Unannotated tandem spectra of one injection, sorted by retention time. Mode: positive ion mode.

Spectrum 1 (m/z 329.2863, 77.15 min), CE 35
≤ 10 %: m/z 98.857, 176.931, 255.016
10–40 %: m/z 174.911, 311.276
> 40 %: m/z 250.873, 252.913

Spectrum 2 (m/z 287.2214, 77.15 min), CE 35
≤ 10 %: m/z 124.924, 231.118
10–40 %: m/z 110.934, 142.973, 174.905, 225.007, 226.948, 272.995
> 40 %: m/z 255.187, 269.203

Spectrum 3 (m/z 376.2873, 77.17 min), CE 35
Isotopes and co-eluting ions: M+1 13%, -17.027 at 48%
10–40 %: m/z 127.081, 130.990, 167.020, 315.991, 317.779, 332.268
> 40 %: m/z 255.163, 340.656, 358.300, 359.179

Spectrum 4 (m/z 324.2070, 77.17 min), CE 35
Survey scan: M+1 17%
≤ 10 %: m/z 212.090
> 40 %: m/z 268.127

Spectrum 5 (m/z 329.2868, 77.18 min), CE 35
≤ 10 %: m/z 255.198
10–40 %: m/z 175.000, 176.934, 311.257
> 40 %: m/z 250.903, 252.859

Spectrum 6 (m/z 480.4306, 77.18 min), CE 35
10–40 %: m/z 165.041, 420.162, 421.200, 422.479, 424.344, 445.053, 448.770, 463.374, 471.214
> 40 %: m/z 462.270

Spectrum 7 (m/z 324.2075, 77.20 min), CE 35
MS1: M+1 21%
≤ 10 %: m/z 212.113
> 40 %: m/z 268.157

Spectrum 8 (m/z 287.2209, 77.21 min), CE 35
≤ 10 %: m/z 111.031, 165.129
10–40 %: m/z 158.958, 175.011, 225.078, 244.901, 255.872, 272.805
> 40 %: m/z 255.119, 269.141

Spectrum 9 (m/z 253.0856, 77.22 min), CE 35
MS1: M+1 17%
10–40 %: m/z 130.009, 177.067, 212.115, 226.070, 235.210, 237.248, 239.147
> 40 %: m/z 150.993, 152.028, 236.266

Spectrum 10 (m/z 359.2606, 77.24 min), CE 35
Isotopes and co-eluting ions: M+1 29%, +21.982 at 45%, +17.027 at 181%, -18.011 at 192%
≤ 10 %: m/z 147.064, 176.978, 247.183, 251.148, 265.045, 285.000, 323.154, 328.053, 342.121
> 40 %: m/z 341.290

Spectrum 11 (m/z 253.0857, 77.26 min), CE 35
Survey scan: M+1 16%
10–40 %: m/z 129.040, 153.046, 183.130, 194.171, 218.249, 237.182
> 40 %: m/z 150.985, 152.085, 236.093, 239.077

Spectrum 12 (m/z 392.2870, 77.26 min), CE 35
≤ 10 %: m/z 166.995, 219.143, 357.056
10–40 %: m/z 168.065, 279.207, 280.108, 374.263, 375.182
> 40 %: m/z 148.994, 149.997

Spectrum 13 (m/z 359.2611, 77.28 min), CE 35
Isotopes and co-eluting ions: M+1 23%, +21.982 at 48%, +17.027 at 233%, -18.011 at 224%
≤ 10 %: m/z 132.902, 179.139, 265.217, 269.110, 296.368, 342.355, 344.319
10–40 %: m/z 251.203, 323.080
> 40 %: m/z 341.270

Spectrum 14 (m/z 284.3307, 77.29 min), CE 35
≤ 10 %: m/z 156.158, 225.943
10–40 %: m/z 121.005, 141.865, 149.916, 168.138, 212.206, 223.053, 267.171
> 40 %: m/z 266.198

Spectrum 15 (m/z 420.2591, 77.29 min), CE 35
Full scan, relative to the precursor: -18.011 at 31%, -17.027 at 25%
10–40 %: m/z 123.114, 168.974, 256.949, 292.281, 334.177, 352.964, 375.714, 380.232, 401.746
> 40 %: m/z 402.654

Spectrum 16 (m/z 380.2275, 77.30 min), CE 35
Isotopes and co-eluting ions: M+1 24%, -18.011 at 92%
10–40 %: m/z 256.013, 280.150, 321.399, 322.355, 325.330, 331.153, 338.824, 345.141, 363.221
> 40 %: m/z 362.171

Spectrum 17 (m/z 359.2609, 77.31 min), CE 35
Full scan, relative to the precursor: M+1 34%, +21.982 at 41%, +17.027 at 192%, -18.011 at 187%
≤ 10 %: m/z 211.099, 253.236, 254.947, 269.295, 271.300, 285.169, 298.173, 315.204, 327.126
> 40 %: m/z 341.201

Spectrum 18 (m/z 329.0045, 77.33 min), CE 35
≤ 10 %: m/z 98.930, 176.900, 255.095, 282.083, 297.255
10–40 %: m/z 174.961, 311.223
> 40 %: m/z 251.059, 252.892, 310.146

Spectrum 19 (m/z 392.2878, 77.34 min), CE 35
≤ 10 %: m/z 123.085, 346.661
10–40 %: m/z 150.062, 167.006, 261.233, 279.142, 279.944, 356.351, 375.135
> 40 %: m/z 149.021

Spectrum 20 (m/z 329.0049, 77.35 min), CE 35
≤ 10 %: m/z 98.915, 176.978, 255.173, 268.255, 293.238
10–40 %: m/z 174.946, 311.181
> 40 %: m/z 250.870, 252.869, 310.221

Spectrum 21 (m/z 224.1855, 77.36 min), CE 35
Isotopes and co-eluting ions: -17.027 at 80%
≤ 10 %: m/z 178.115, 200.892, 206.088, 208.022
> 40 %: m/z 182.958, 207.110

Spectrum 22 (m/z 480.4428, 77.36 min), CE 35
10–40 %: m/z 182.875, 322.762, 335.981, 350.126, 357.122, 422.279, 454.451, 470.894
> 40 %: m/z 462.389, 463.152

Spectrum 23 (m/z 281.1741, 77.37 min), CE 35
≤ 10 %: m/z 137.086, 207.121, 223.087, 236.996, 262.752
10–40 %: m/z 225.084, 265.146
> 40 %: m/z 165.056, 183.104, 221.131

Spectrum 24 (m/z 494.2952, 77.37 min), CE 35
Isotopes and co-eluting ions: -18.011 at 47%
≤ 10 %: m/z 208.982
10–40 %: m/z 254.717, 364.317, 399.676, 404.878, 436.005, 450.100, 458.235, 477.186
> 40 %: m/z 476.295

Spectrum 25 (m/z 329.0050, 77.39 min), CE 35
≤ 10 %: m/z 98.984, 176.985, 255.188, 282.263, 283.219
10–40 %: m/z 174.862, 311.202
> 40 %: m/z 251.061, 252.931, 310.169

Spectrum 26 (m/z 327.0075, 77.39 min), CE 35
≤ 10 %: m/z 129.030, 142.992, 213.074, 227.086, 269.267, 270.234, 291.168
10–40 %: m/z 174.947
> 40 %: m/z 250.939, 309.143

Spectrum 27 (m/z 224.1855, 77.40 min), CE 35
≤ 10 %: m/z 200.803, 208.073
> 40 %: m/z 182.885, 207.041

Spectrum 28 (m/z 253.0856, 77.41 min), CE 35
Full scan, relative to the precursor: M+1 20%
≤ 10 %: m/z 184.068, 235.178
10–40 %: m/z 180.076, 196.044, 197.924, 239.222
> 40 %: m/z 151.061, 152.021, 236.081, 237.054

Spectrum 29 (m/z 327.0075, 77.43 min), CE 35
≤ 10 %: m/z 129.035, 142.988, 213.074, 227.208, 249.207, 268.950, 291.301
10–40 %: m/z 175.005
> 40 %: m/z 250.949, 309.172

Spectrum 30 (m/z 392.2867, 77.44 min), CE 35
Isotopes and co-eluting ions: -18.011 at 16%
10–40 %: m/z 243.298, 279.067, 317.906, 343.228, 375.167
> 40 %: m/z 149.058, 150.098, 167.032, 280.102, 374.219

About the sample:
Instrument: LTQ-FT (Thermo Fisher Scientific)
Sample: a blank or control run
Dataset: LC-MS analysis of parsley
